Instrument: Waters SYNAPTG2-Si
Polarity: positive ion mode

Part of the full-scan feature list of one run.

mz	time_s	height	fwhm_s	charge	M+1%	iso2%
415.255	465	2.7e4	4	1	14	-
437.237	465	1.5e4	5	-	-	-
348.867	466	1.6e4	5	3	59	-
454.194	467	1.8e4	8	-	-	-
453.943	467	1.7e4	6	2	53	-
212.118	467	1.3e4	4	-	-	-
467.698	468	2.2e4	20	2	37	-
84.959	468	1.5e4	33	-	-	-
474.707	469	9.4e4	7	2	56	-
255.219	469	3.5e4	14	2	29	-
476.308	470	9.8e4	4	1	18	3
459.281	470	1.7e4	5	1	19	-
352.080	473	1.3e5	5	-	-	-
354.079	473	5.0e4	5	1	20	6
520.335	474	6.0e4	4	1	18	-
452.692	474	2.1e4	5	2	49	-
249.203	475	2.7e4	12	2	27	-
348.071	475	1.7e4	5	2	68	-
373.235	476	2.2e4	3	-	-	-
573.211	477	4.6e4	5	-	-	-
573.067	477	2.9e4	5	-	-	-
564.363	477	2.3e4	4	1	20	-
501.684	477	2.2e4	7	-	-	-
501.810	477	2.2e4	7	-	-	-
573.495	477	2.1e4	7	-	-	-
501.558	477	1.6e4	7	2	50	-
501.932	477	1.3e4	7	-	-	-
572.923	477	1.2e4	7	1	15	-
573.350	479	3.5e4	5	-	-	-
573.637	479	1.3e4	7	-	-	-
528.325	480	2.1e4	6	-	-	-
528.183	480	1.6e4	6	-	-	-
528.470	480	1.5e4	6	-	-	-
396.581	481	2.4e4	5	3	83	-
241.208	482	1.8e5	19	-	-	-
296.084	482	1.6e4	6	2	45	-
476.331	483	1.9e5	4	1	11	-
491.302	483	1.8e5	4	1	26	9
241.706	483	1.1e5	12	-	-	-
255.722	483	7.1e4	5	-	-	-
453.354	484	4.9e5	5	-	-	-
454.353	484	2.9e5	5	1	15	1
255.220	484	1.2e5	7	-	-	-
246.149	484	4.8e4	4	2	26	-
453.597	484	3.3e4	4	-	-	-
356.283	484	3.1e4	7	1	15	-
497.064	484	1.7e4	5	-	-	-
249.212	484	1.5e4	4	-	-	-
496.863	484	1.4e4	5	-	-	-
497.265	484	1.3e4	5	-	-	-
248.213	485	1.6e5	6	2	46	-
495.419	485	2.5e4	5	1	27	-
241.212	486	3.5e5	4	-	-	-
241.710	486	2.1e5	9	1	4	-
481.403	486	2.1e5	6	1	30	4
342.266	486	2.0e5	5	1	24	2
242.207	486	7.8e4	5	-	-	-
241.386	486	4.5e4	5	-	-	-
534.080	487	5.4e4	5	1	38	69
515.173	487	1.2e4	5	1	25	-
423.501	489	1.5e4	6	3	55	-
340.259	491	1.5e4	4	2	38	-
237.198	492	1.9e4	4	-	-	-
242.286	494	1.2e5	4	1	15	-
243.089	494	3.9e4	5	1	11	-
594.048	494	1.5e4	8	1	44	81
356.282	495	6.7e4	5	1	18	-
490.072	496	2.3e4	5	1	30	89
342.265	498	1.2e5	6	1	19	-
229.142	498	1.3e4	4	-	-	-
331.207	499	1.6e4	5	1	15	-
237.149	501	3.8e4	10	-	-	-
219.139	501	2.8e4	10	1	13	-
191.143	501	2.0e4	8	-	-	-
401.161	502	5.0e4	7	1	17	-
441.152	502	1.2e4	6	1	19	-
428.174	503	8.5e4	6	3	77	-
509.985	503	1.3e4	5	-	-	-
511.982	503	1.2e4	5	1	30	40
226.180	504	1.7e4	5	-	-	-
180.102	504	1.6e4	4	-	-	-
228.196	505	1.2e4	5	-	-	-
193.158	506	1.4e4	7	-	-	-
387.188	507	4.1e5	11	-	-	-
388.186	507	2.1e5	8	1	16	1
409.165	507	1.9e5	6	1	19	3
425.139	507	1.4e5	6	1	27	10
404.208	507	5.4e4	6	1	20	-
105.070	507	4.1e4	6	1	6	-
370.298	507	3.0e4	5	1	17	-
283.119	507	2.6e4	13	1	14	-
219.174	507	1.9e4	5	1	14	-
184.170	507	1.6e4	5	-	-	-
387.413	507	1.6e4	4	-	-	-
163.039	507	1.5e4	10	-	-	-
135.081	507	1.4e4	9	-	-	-
369.174	507	1.4e4	5	1	17	-
91.053	508	1.5e4	24	-	-	-
267.126	508	1.4e4	8	1	19	-
98.984	509	1.7e4	5	-	-	-
158.155	510	1.3e5	6	1	9	-
356.282	511	1.6e5	6	1	19	2
257.174	511	6.4e4	5	-	-	-
301.200	511	1.6e4	7	-	-	-
209.154	513	1.6e5	8	1	11	-
259.154	513	3.7e4	8	1	10	-
281.138	513	3.2e4	9	1	14	-
295.193	513	1.8e4	13	-	-	-
279.218	513	1.2e4	5	-	-	-
198.186	514	3.4e4	5	-	-	-
194.117	515	6.1e4	4	-	-	-
271.189	515	2.3e4	5	-	-	-
406.206	517	1.1e5	6	1	28	-
430.891	517	3.8e4	4	-	-	-
432.887	517	3.4e4	4	-	-	-
428.892	517	2.2e4	4	-	-	-
434.885	517	1.3e4	4	-	-	-
239.163	517	1.2e4	16	-	-	-
214.125	518	4.7e4	4	1	10	-
209.191	518	3.6e4	5	1	15	-
172.169	518	2.3e4	4	-	-	-
295.226	518	2.3e4	32	1	27	-
191.179	518	2.1e4	6	1	14	-
433.332	518	1.5e4	5	-	-	-
327.080	519	9.1e4	5	1	15	-
529.387	519	3.9e4	5	1	27	-
309.207	519	2.4e4	9	1	18	-
221.117	519	2.3e4	10	1	10	-
267.195	520	2.1e4	17	1	14	-
319.080	520	1.6e4	7	-	-	-
265.179	520	1.6e4	11	1	17	-
327.254	521	5.5e4	17	1	18	-
367.246	521	1.5e4	8	-	-	-
277.182	522	2.5e4	6	1	15	-
235.170	523	8.2e4	4	-	-	-
249.184	523	2.5e4	11	1	12	-
341.095	524	1.9e4	5	-	-	-
195.175	525	5.8e4	4	1	10	-
139.112	525	2.3e4	4	-	-	-
281.169	525	1.3e4	7	-	-	-
272.262	526	2.8e4	4	1	10	-
301.144	527	1.5e5	5	1	13	1
149.023	527	1.3e5	6	1	7	-
98.984	527	6.2e4	6	-	-	-
289.156	527	3.3e4	5	1	11	-
293.210	527	2.4e4	10	1	15	-
271.226	527	2.2e4	7	1	15	-
279.161	527	2.2e4	6	-	-	-
269.211	527	2.0e4	21	1	14	-
251.200	527	1.6e4	22	1	15	-
163.039	528	1.4e5	6	1	9	-
253.216	528	2.1e4	23	1	16	-
343.299	529	2.6e5	6	1	28	-
240.234	529	2.0e5	5	1	18	-
311.260	529	1.2e5	16	1	15	-
509.397	529	2.5e4	6	1	26	-
351.252	529	2.3e4	13	1	20	-
321.167	529	2.0e4	5	-	-	-
355.287	530	8.6e4	11	-	-	-
200.201	530	6.8e4	5	1	11	-
369.262	530	1.7e4	20	1	18	19
329.268	530	1.3e4	16	1	17	-
315.194	531	1.3e4	6	1	19	-
395.277	531	1.2e4	11	1	20	-
219.174	532	2.1e4	6	1	15	-
107.048	532	1.4e4	6	-	-	-
204.142	533	2.3e4	5	-	-	-
235.207	535	1.4e4	22	1	15	-
309.205	536	5.1e4	5	-	-	-
335.280	537	3.4e4	5	1	12	-
440.361	537	1.5e4	6	-	-	-
396.332	537	1.4e4	6	-	-	-
299.261	539	6.7e4	7	-	-	-
321.242	539	4.5e4	7	1	15	-
281.249	539	3.6e4	10	1	16	-
551.504	539	2.6e4	31	-	-	-
253.252	539	2.4e4	7	1	16	-
291.254	539	1.5e4	5	-	-	-
313.230	539	1.4e4	5	-	-	-
339.292	540	1.4e5	13	1	25	-
397.292	540	1.3e4	35	1	23	-
251.047	541	2.2e4	6	-	-	-
225.223	541	1.3e4	8	1	17	-
546.402	543	1.4e4	6	1	26	-
228.233	545	2.4e4	8	1	13	-
285.245	547	5.5e4	7	1	15	-
325.236	547	1.9e4	7	1	17	-
475.300	549	1.6e4	15	1	29	-
263.237	549	1.3e4	31	-	-	-
371.328	551	1.4e5	6	1	20	2
268.265	551	7.3e4	6	-	-	-
496.343	552	4.0e4	7	1	25	4
468.390	552	2.3e4	8	1	22	-
297.242	552	1.8e4	11	1	16	-
556.444	552	1.7e4	8	1	29	-
297.280	553	9.7e4	9	1	21	-
265.252	553	4.5e4	7	1	16	-
512.417	553	2.3e4	7	1	21	-
247.244	553	1.9e4	7	1	15	-
363.312	553	1.6e4	7	1	21	-
